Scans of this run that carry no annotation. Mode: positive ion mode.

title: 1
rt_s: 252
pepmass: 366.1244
peak_mz: [136.0072, 228.9104, 231.0266, 243.0966, 251.1402, 275.1541, 280.6974, 284.1347, 287.0772, 305.0921, 321.0393, 364.2143]
I: [70.3, 56.7, 59.4, 100.0, 48.6, 62.1, 70.3, 43.2, 43.2, 75.7, 59.4, 56.7]

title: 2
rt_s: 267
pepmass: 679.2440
peak_mz: [215.0304, 222.0834, 262.2534, 287.1557, 337.1027, 338.1025, 365.1317, 366.1397, 368.1502, 431.1073, 433.0097, 468.9591, 478.7083, 549.5087, 562.1780, 571.7208, 584.4468, 585.0609, 602.1418, 634.3297, 675.3826, 677.3392]
I: [5.1, 6.1, 4.9, 3.9, 64.8, 6.6, 100.0, 11.4, 5.8, 3.9, 3.9, 4.1, 3.9, 5.8, 4.4, 5.3, 4.6, 4.4, 4.9, 4.6, 5.1, 5.1]

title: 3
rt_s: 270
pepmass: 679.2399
peak_mz: [81.0276, 243.1616, 253.8440, 328.1589, 334.7726, 337.1053, 337.1537, 338.1091, 365.1357, 366.1397, 368.1407, 381.1232, 398.2852, 404.0466, 451.8464, 481.8742, 530.7870, 575.8328, 605.0669, 632.9922, 665.4934, 677.6500]
I: [6.9, 5.1, 7.2, 6.9, 6.0, 50.7, 6.9, 6.3, 100.0, 27.8, 6.3, 4.8, 6.9, 5.1, 5.7, 4.8, 9.6, 5.7, 6.6, 7.5, 4.8, 5.1]

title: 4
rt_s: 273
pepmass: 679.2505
peak_mz: [224.1322, 245.0734, 273.1742, 312.1097, 337.0633, 337.1039, 338.1087, 339.1158, 361.8058, 364.2288, 365.1358, 366.1390, 393.9312, 411.9652, 448.9847, 475.8039, 484.0709, 578.5640, 615.0186, 622.0450, 641.0526, 654.7184]
I: [6.9, 7.3, 5.5, 5.7, 5.0, 65.2, 8.2, 7.6, 7.8, 6.2, 100.0, 36.4, 6.4, 6.0, 5.0, 4.8, 5.0, 6.4, 6.0, 5.0, 4.8, 5.0]

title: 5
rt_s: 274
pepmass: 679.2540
peak_mz: [133.9713, 165.0742, 237.1103, 279.9673, 337.1018, 338.0989, 365.1365, 366.1426, 367.1405, 381.0342, 389.0266, 437.0930, 486.9775, 544.9589, 546.8559, 578.7258, 591.4797, 592.2581, 598.0469, 619.5272, 634.9290, 654.7233]
I: [4.5, 4.1, 3.0, 3.9, 43.2, 11.4, 100.0, 21.4, 11.6, 4.1, 3.6, 3.8, 5.4, 4.8, 4.5, 3.4, 3.9, 3.4, 3.4, 3.6, 3.4, 3.4]

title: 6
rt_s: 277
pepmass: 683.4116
peak_mz: [147.0757, 155.0988, 177.1101, 199.1275, 211.1138, 267.1533, 268.9543, 337.1077, 338.1079, 353.2903, 365.1373, 366.1415, 367.1443, 454.4690, 499.0582, 582.3058, 592.5484, 650.9155, 652.9934, 662.3885, 681.4205, 683.4045]
I: [8.2, 13.2, 7.4, 7.4, 6.9, 7.7, 6.9, 21.2, 12.6, 7.1, 47.2, 36.5, 9.1, 8.0, 7.7, 7.1, 7.1, 7.7, 7.7, 8.0, 14.8, 100.0]

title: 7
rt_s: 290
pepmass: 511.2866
peak_mz: [133.0859, 142.9325, 149.9657, 203.0633, 264.8764, 270.2409, 282.8941, 300.9666, 311.0690, 337.1140, 349.3053, 369.2614, 371.2188, 396.9576, 417.8722, 435.2460, 435.4003, 442.9367, 456.0489, 472.0461, 476.9049, 477.1918]
I: [5.0, 100.0, 7.3, 6.1, 5.3, 5.0, 4.7, 5.8, 8.8, 5.8, 7.0, 6.1, 5.3, 5.8, 5.8, 7.9, 5.3, 6.1, 7.9, 5.8, 5.3, 8.5]

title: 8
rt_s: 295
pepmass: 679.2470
peak_mz: [182.9331, 223.0913, 243.1914, 263.0608, 274.8919, 337.1042, 338.1082, 364.3459, 365.1412, 366.1337, 367.1371, 369.2051, 369.3107, 369.3530, 403.2086, 414.9810, 446.2372, 452.8875, 558.3344, 604.9866, 606.6870, 638.7997]
I: [8.1, 6.2, 8.1, 10.4, 5.5, 71.4, 22.7, 5.2, 100.0, 33.1, 10.1, 7.5, 6.5, 19.8, 5.8, 7.1, 5.8, 10.7, 7.8, 7.5, 7.8, 5.8]

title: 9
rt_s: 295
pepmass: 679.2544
peak_mz: [90.9721, 112.9955, 142.9306, 194.9931, 262.1199, 337.1068, 338.0963, 365.0688, 365.1357, 366.1377, 369.3572, 394.0304, 396.0872, 418.8596, 467.0750, 511.2863, 513.0947, 675.4097, 677.3769]
I: [7.7, 8.0, 11.5, 4.7, 5.5, 80.0, 11.2, 4.7, 100.0, 53.6, 4.0, 4.7, 5.5, 4.2, 4.7, 6.2, 4.0, 5.2, 4.0]

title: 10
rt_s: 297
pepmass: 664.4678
peak_mz: [112.1096, 138.0062, 155.1061, 191.9383, 214.9658, 218.9374, 251.8874, 253.8864, 253.9534, 303.0272, 319.0731, 333.2733, 337.0890, 344.8920, 365.1323, 370.3600, 547.2283, 580.3641, 581.2966, 630.7457, 653.7747, 661.1579]
I: [72.3, 44.7, 89.3, 61.7, 55.3, 61.7, 38.3, 44.7, 44.7, 57.4, 51.0, 44.7, 82.9, 57.4, 100.0, 40.4, 40.4, 46.8, 48.9, 57.4, 44.7, 46.8]

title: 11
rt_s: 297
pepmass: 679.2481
peak_mz: [166.1234, 177.1095, 264.8593, 273.0338, 276.8876, 291.2136, 336.0633, 336.1801, 337.1034, 337.1596, 337.3339, 338.1072, 365.0136, 365.1338, 366.1421, 376.8319, 393.3096, 461.9790, 601.9844, 645.8934, 666.5989, 677.4297]
I: [7.0, 4.9, 7.0, 5.8, 3.5, 5.0, 6.2, 4.7, 39.6, 4.3, 3.1, 29.5, 4.1, 100.0, 25.8, 4.7, 3.9, 3.3, 3.3, 5.6, 3.9, 8.3]

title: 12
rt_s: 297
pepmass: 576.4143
peak_mz: [179.0600, 206.1239, 209.0156, 253.0193, 259.1005, 261.0981, 276.9324, 313.2879, 337.1077, 338.1050, 349.1706, 365.1420, 407.0645, 416.7676, 425.1506, 476.9878, 479.3518, 517.9690, 531.0259, 538.0396, 573.6016, 576.4146]
I: [10.7, 11.3, 12.7, 21.3, 18.7, 10.7, 13.3, 12.7, 100.0, 24.7, 16.0, 54.7, 14.7, 15.3, 15.3, 12.0, 16.0, 11.3, 12.0, 21.3, 11.3, 84.0]

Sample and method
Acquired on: maXis
Run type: blank
Project: DrugMetabolism
